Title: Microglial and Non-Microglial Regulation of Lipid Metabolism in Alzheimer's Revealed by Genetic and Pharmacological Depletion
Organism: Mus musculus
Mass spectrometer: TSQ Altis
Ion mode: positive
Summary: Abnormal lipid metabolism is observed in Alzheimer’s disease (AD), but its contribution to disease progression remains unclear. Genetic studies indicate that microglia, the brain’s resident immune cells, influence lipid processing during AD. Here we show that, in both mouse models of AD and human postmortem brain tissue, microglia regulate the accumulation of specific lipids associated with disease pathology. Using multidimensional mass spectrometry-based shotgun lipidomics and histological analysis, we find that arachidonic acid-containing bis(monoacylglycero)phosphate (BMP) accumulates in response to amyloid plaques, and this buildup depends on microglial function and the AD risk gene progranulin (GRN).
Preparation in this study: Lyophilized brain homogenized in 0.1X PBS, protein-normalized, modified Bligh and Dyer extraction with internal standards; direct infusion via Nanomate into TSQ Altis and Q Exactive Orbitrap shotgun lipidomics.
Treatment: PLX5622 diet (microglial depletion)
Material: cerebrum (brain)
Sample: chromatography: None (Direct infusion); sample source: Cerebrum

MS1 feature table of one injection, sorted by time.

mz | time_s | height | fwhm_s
648.9 | 588 | 2.1e5 | 12
406.2 | 588 | 1.7e5 | 14
967.2 | 590 | 2.8e5 | 179
988.8 | 590 | 2.7e5 | 168
965.7 | 590 | 2.6e5 | 13
997.7 | 590 | 2.5e5 | 154
657.7 | 590 | 2.3e5 | 8
904.8 | 591 | 2.8e5 | 8
702.5 | 591 | 2.8e5 | 186
352.2 | 591 | 2.5e5 | 60
392.2 | 591 | 2.5e5 | 22
933.0 | 591 | 2.3e5 | 10
555.2 | 591 | 2.3e5 | 21
499.2 | 592 | 2.1e5 | 10
928.5 | 593 | 2.8e5 | 159
976.8 | 593 | 2.7e5 | 315
962.2 | 593 | 2.5e5 | 31
399.2 | 593 | 2.5e5 | 59
522.3 | 593 | 1.8e5 | 9
997.2 | 595 | 2.8e5 | 17
950.0 | 595 | 2.5e5 | 20
960.7 | 595 | 2.4e5 | 187
923.1 | 596 | 2.7e5 | 138
643.1 | 596 | 2.3e5 | 139
656.3 | 596 | 2.2e5 | 166
400.2 | 596 | 2.2e5 | 57
454.2 | 596 | 2.1e5 | 22
612.8 | 596 | 2.0e5 | 129
462.3 | 597 | 2.8e5 | 60
964.1 | 597 | 2.7e5 | 13
966.0 | 597 | 2.7e5 | 129
473.2 | 597 | 2.6e5 | 17
589.9 | 597 | 2.4e5 | 133
401.2 | 597 | 2.4e5 | 60
968.4 | 599 | 2.8e5 | 170
955.9 | 599 | 2.7e5 | 133
577.3 | 599 | 2.5e5 | 156
475.2 | 599 | 2.4e5 | 60
624.8 | 600 | 2.8e5 | 132
493.2 | 600 | 2.8e5 | 59
937.1 | 600 | 2.8e5 | 128
974.0 | 600 | 2.7e5 | 128
589.1 | 600 | 2.6e5 | 163
546.1 | 600 | 2.4e5 | 130
951.4 | 600 | 2.4e5 | 151
650.5 | 600 | 2.2e5 | 171
606.5 | 600 | 2.1e5 | 13
602.2 | 601 | 2.8e5 | 135
981.5 | 601 | 2.8e5 | 157
907.2 | 601 | 2.6e5 | 126
561.2 | 601 | 2.3e5 | 146
580.9 | 601 | 2.0e5 | 158
649.5 | 601 | 1.9e5 | 125
986.3 | 722 | 2.4e5 | 153
633.1 | 722 | 2.4e5 | 131
931.8 | 722 | 2.3e5 | 133
720.3 | 723 | 2.5e5 | 128
949.3 | 723 | 2.5e5 | 149
930.1 | 723 | 2.4e5 | 139
978.0 | 723 | 2.4e5 | 127
671.0 | 723 | 1.6e5 | 4
716.2 | 724 | 2.8e5 | 147
905.2 | 724 | 2.7e5 | 11
609.0 | 724 | 2.5e5 | 12
585.3 | 724 | 2.1e5 | 8
582.4 | 724 | 1.8e5 | 29
703.2 | 725 | 2.8e5 | 139
881.2 | 725 | 2.7e5 | 7
631.9 | 725 | 2.7e5 | 8
718.9 | 725 | 2.6e5 | 8
892.8 | 726 | 2.8e5 | 8
714.6 | 726 | 2.7e5 | 171
597.6 | 726 | 2.3e5 | 4
940.2 | 726 | 2.2e5 | 5
612.1 | 726 | 2.1e5 | 132
614.4 | 726 | 2.1e5 | 6
584.3 | 726 | 1.6e5 | 7
936.8 | 727 | 2.6e5 | 7
993.4 | 727 | 2.5e5 | 143
654.3 | 727 | 2.3e5 | 6
964.9 | 727 | 2.2e5 | 9
642.1 | 727 | 1.6e5 | 8
931.2 | 728 | 2.8e5 | 23
937.6 | 728 | 2.7e5 | 10
973.6 | 728 | 2.6e5 | 129
900.2 | 728 | 2.5e5 | 7
690.8 | 728 | 2.5e5 | 135
941.0 | 728 | 2.4e5 | 17
965.5 | 728 | 2.2e5 | 150
952.2 | 728 | 2.1e5 | 10
967.2 | 728 | 2.1e5 | 8
985.9 | 728 | 2.1e5 | 7
938.9 | 728 | 1.9e5 | 9
686.1 | 728 | 1.7e5 | 25
976.3 | 729 | 2.8e5 | 24
921.5 | 729 | 2.7e5 | 144
928.6 | 729 | 2.7e5 | 12
588.4 | 729 | 2.5e5 | 163
545.7 | 729 | 2.4e5 | 4
590.2 | 729 | 2.2e5 | 29
947.6 | 730 | 2.7e5 | 53
660.9 | 730 | 2.7e5 | 7
903.3 | 730 | 2.4e5 | 12
613.7 | 730 | 2.1e5 | 6
666.5 | 730 | 2.1e5 | 133
616.7 | 730 | 2.0e5 | 6
662.4 | 730 | 2.0e5 | 13
577.9 | 730 | 1.9e5 | 7
963.8 | 731 | 2.8e5 | 142
989.6 | 731 | 2.8e5 | 162
604.0 | 731 | 2.5e5 | 9
984.3 | 731 | 2.3e5 | 11
539.3 | 731 | 2.0e5 | 141
584.0 | 731 | 1.8e5 | 11
978.7 | 732 | 2.4e5 | 21
618.8 | 732 | 2.2e5 | 11
584.9 | 732 | 2.2e5 | 13
951.0 | 732 | 2.2e5 | 14
620.4 | 732 | 2.1e5 | 7
570.1 | 732 | 1.9e5 | 11
656.8 | 732 | 1.9e5 | 23
610.4 | 732 | 1.9e5 | 147
575.6 | 733 | 2.7e5 | 139
961.3 | 733 | 2.5e5 | 27
973.3 | 733 | 2.5e5 | 9
663.3 | 733 | 2.4e5 | 6
612.5 | 733 | 2.1e5 | 17
931.5 | 734 | 2.7e5 | 16
639.7 | 734 | 2.7e5 | 10
634.2 | 734 | 2.4e5 | 19
641.8 | 734 | 2.4e5 | 7
991.3 | 734 | 2.4e5 | 12
959.8 | 734 | 2.3e5 | 12
585.6 | 734 | 1.9e5 | 10
586.7 | 734 | 1.7e5 | 12
920.0 | 735 | 2.6e5 | 29
876.0 | 735 | 2.2e5 | 9
605.8 | 735 | 2.2e5 | 16
512.4 | 735 | 2.1e5 | 14
592.1 | 735 | 1.9e5 | 22
586.0 | 735 | 1.8e5 | 14
963.2 | 736 | 2.7e5 | 145
979.7 | 736 | 2.5e5 | 40
910.0 | 736 | 2.3e5 | 17
649.6 | 736 | 2.2e5 | 13
626.5 | 736 | 2.1e5 | 15
611.0 | 736 | 2.0e5 | 19
608.3 | 736 | 1.7e5 | 31
632.2 | 737 | 2.4e5 | 15
707.0 | 737 | 2.4e5 | 13
666.8 | 737 | 2.1e5 | 12
513.2 | 737 | 1.9e5 | 142
658.3 | 737 | 1.9e5 | 11
595.8 | 738 | 2.6e5 | 9
987.6 | 738 | 2.5e5 | 24
942.9 | 738 | 2.4e5 | 21
522.2 | 738 | 2.0e5 | 11
577.9 | 738 | 2.0e5 | 7
601.9 | 739 | 2.6e5 | 10
985.8 | 739 | 2.5e5 | 33
663.7 | 739 | 2.3e5 | 5
691.8 | 739 | 1.9e5 | 9
926.9 | 740 | 2.7e5 | 11
719.9 | 740 | 2.6e5 | 8
641.5 | 740 | 2.2e5 | 9
592.4 | 740 | 2.0e5 | 22
561.4 | 740 | 2.0e5 | 35
636.2 | 740 | 1.8e5 | 143
540.1 | 740 | 1.7e5 | 30
893.4 | 741 | 2.7e5 | 34
934.3 | 741 | 2.6e5 | 17
981.0 | 741 | 2.4e5 | 11
662.6 | 741 | 2.3e5 | 14
620.1 | 741 | 1.8e5 | 8
571.7 | 742 | 2.5e5 | 11
996.0 | 742 | 2.4e5 | 147
880.1 | 742 | 2.4e5 | 6
658.7 | 742 | 2.0e5 | 29
650.2 | 742 | 1.9e5 | 11
635.6 | 743 | 2.3e5 | 14
626.2 | 743 | 2.0e5 | 18
657.8 | 743 | 1.7e5 | 5
936.5 | 744 | 2.8e5 | 153
996.9 | 744 | 2.7e5 | 6
956.1 | 744 | 2.5e5 | 12
745.1 | 744 | 2.4e5 | 10
933.4 | 744 | 2.3e5 | 7
587.8 | 744 | 2.2e5 | 44
974.0 | 745 | 2.8e5 | 31
960.4 | 745 | 2.7e5 | 177
671.9 | 745 | 2.6e5 | 15
647.1 | 745 | 2.6e5 | 10
953.9 | 745 | 2.6e5 | 50
612.9 | 745 | 1.9e5 | 8
966.1 | 746 | 2.8e5 | 28
945.1 | 746 | 2.7e5 | 7
990.9 | 746 | 2.6e5 | 6
983.9 | 746 | 2.4e5 | 19
990.1 | 746 | 2.4e5 | 37
642.5 | 746 | 2.1e5 | 33
